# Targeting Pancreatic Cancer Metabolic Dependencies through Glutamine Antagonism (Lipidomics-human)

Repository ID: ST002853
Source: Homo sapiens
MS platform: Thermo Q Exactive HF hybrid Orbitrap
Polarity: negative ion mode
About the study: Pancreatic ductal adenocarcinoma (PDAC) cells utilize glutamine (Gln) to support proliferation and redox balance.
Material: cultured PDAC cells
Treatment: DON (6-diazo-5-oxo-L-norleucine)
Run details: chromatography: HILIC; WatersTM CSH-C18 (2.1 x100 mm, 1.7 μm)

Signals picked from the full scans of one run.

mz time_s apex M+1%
182.9305 1555 3.8e4 -
121.4678 1555 2.6e4 -
121.5116 1555 2.4e4 -
95.0084 1555 2.0e4 -
77.7654 1557 2.1e4 -
77.7428 1557 2.1e4 -
72.9800 1559 3.1e4 -
174.9146 1559 2.8e4 -
94.9749 1559 2.2e4 -
90.9545 1560 8.0e4 -
114.9365 1560 7.9e4 -
90.9861 1560 5.9e4 -
116.9815 1560 3.5e4 -
91.0051 1560 2.6e4 -
458.7441 1560 2.5e4 -
77.7423 1562 2.0e4 -
376.7992 1563 3.3e4 -
114.9351 1568 2.6e4 -
169.0976 1568 2.4e4 -
320.8331 1568 2.2e4 -
90.9862 1570 8.1e4 -
114.9365 1571 1.3e5 -
272.8636 1571 3.7e4 -
90.9858 1573 8.5e4 -
94.9962 1573 4.7e4 -
125.8988 1573 2.4e4 -
360.8257 1573 1.9e4 -
172.9570 1574 5.3e4 -
278.8805 1574 2.5e4 -
90.9546 1575 8.4e4 -
96.9259 1575 5.7e4 -
121.5107 1577 2.0e4 -
157.1227 1578 1.9e4 -
121.4672 1580 2.2e4 -
154.9582 1585 2.2e4 -
162.9594 1587 2.1e4 -
116.9582 1588 5.0e4 -
188.9534 1588 2.2e4 -
91.0054 1589 2.1e4 -
196.9347 1592 3.2e4 -
122.9662 1592 2.7e4 -
168.9598 1595 2.3e4 -
121.5128 1595 2.1e4 -
130.0864 1598 2.0e4 -
121.4650 1598 1.9e4 -
116.9583 1598 1.9e4 -
121.5088 1599 2.0e4 -
121.4651 1602 2.1e4 -
93.0175 1602 2.1e4 -
118.0077 1603 2.7e4 -
154.9587 1603 2.6e4 -
180.9571 1605 2.2e4 -
90.9544 1606 8.8e4 -
172.9570 1606 4.6e4 -
91.0049 1606 2.2e4 -
235.9034 1607 2.0e4 -
168.9604 1609 2.9e4 -
188.9049 1609 2.0e4 -
180.9571 1610 2.2e4 -
125.8986 1611 2.1e4 -
121.4654 1613 2.0e4 -
91.0363 1614 2.2e4 -
121.5094 1616 2.0e4 -
90.9543 1617 8.3e4 -
154.9585 1617 3.6e4 -
90.9544 1618 8.4e4 -
90.9856 1621 8.7e4 -
121.5096 1623 2.0e4 -
140.9642 1624 3.5e4 -
172.9693 1625 3.1e4 -
90.9856 1628 8.5e4 -
121.5105 1631 2.1e4 -
125.8988 1631 2.0e4 -
121.4659 1632 2.0e4 -
235.9041 1635 2.0e4 -
121.5091 1636 2.1e4 -
90.9859 1638 8.9e4 -
91.0364 1638 2.3e4 -
95.0083 1638 2.2e4 -
90.9549 1642 7.8e4 -
121.4665 1645 2.2e4 -
180.9572 1646 2.4e4 -
90.9545 1648 8.7e4 -
154.9590 1649 3.5e4 -
125.8988 1649 1.9e4 -
121.5077 1654 2.0e4 -
168.9602 1656 4.3e4 -
121.4641 1656 2.0e4 -
172.9695 1657 3.1e4 -
140.9643 1661 3.3e4 -
90.9547 1663 9.2e4 -
91.0052 1663 2.2e4 -
121.4657 1667 2.1e4 -
180.9571 1668 2.1e4 -
94.9631 1670 1.1e5 -
121.5100 1671 2.1e4 -
90.9858 1673 8.9e4 -
95.0085 1673 2.5e4 -
91.0365 1673 2.2e4 -
77.7635 1673 1.9e4 -
168.9601 1675 4.9e4 -
172.9695 1675 3.5e4 -
188.9051 1675 2.3e4 -
94.9965 1678 3.7e4 -
196.9348 1678 3.0e4 -
121.4662 1678 2.1e4 -
93.0175 1679 2.1e4 -
172.9571 1681 4.4e4 -
90.9545 1682 9.4e4 -
90.9549 1686 7.8e4 -
91.0051 1686 2.2e4 -
90.9858 1688 9.3e4 -
94.9750 1691 2.5e4 -
121.4675 1692 2.1e4 -
172.9571 1694 3.6e4 -
180.9575 1696 2.2e4 -
154.9591 1698 2.9e4 -
95.0087 1698 2.3e4 -
143.9141 1698 2.0e4 -
121.5107 1699 2.0e4 -
76.9901 1700 7.1e4 -
90.9858 1702 9.1e4 -
172.9696 1702 3.3e4 -
121.4670 1702 2.1e4 -
121.5114 1702 2.1e4 -
90.9854 1705 6.5e4 -
196.9351 1707 2.2e4 -
121.5097 1707 2.2e4 -
121.4668 1711 1.9e4 -
172.9570 1716 3.7e4 -
94.9749 1717 2.6e4 -
121.5088 1717 2.0e4 -
188.9051 1720 2.2e4 -
121.4659 1721 2.1e4 -
91.0050 1723 2.3e4 -
121.5079 1725 2.2e4 -
172.9695 1731 3.5e4 -
91.0362 1731 2.2e4 -
121.4645 1732 2.1e4 -
90.9546 1734 9.0e4 -
94.9966 1735 3.3e4 -
121.5108 1735 1.9e4 -
168.9602 1736 5.4e4 -
172.9570 1736 3.2e4 -
106.0398 1736 2.3e4 -
241.8939 1736 2.2e4 -
154.9585 1738 3.4e4 -
90.9544 1741 9.5e4 -
90.9854 1741 5.1e4 -
121.4639 1742 2.1e4 -
121.4651 1752 2.2e4 -
90.9859 1755 9.3e4 -
172.9570 1755 3.1e4 -
90.9855 1757 8.5e4 -
94.9749 1757 2.6e4 -
130.0865 1759 2.0e4 -
90.9546 1761 9.4e4 -
121.5082 1761 2.1e4 -
121.5099 1766 2.3e4 -
121.4659 1767 2.1e4 -
90.9543 1768 8.7e4 -
188.9053 1768 2.4e4 -
91.0050 1768 2.4e4 -
121.4648 1771 2.1e4 -
107.9331 1773 2.1e4 -
94.9966 1774 3.3e4 -
91.0051 1774 2.4e4 -
90.9544 1775 9.4e4 -
172.9571 1777 2.5e4 -
93.0175 1782 2.0e4 -
90.9859 1785 9.4e4 -
211.9173 1786 2.1e4 -
90.9862 1789 7.2e4 -
90.9549 1792 8.6e4 -
107.9330 1792 2.4e4 -
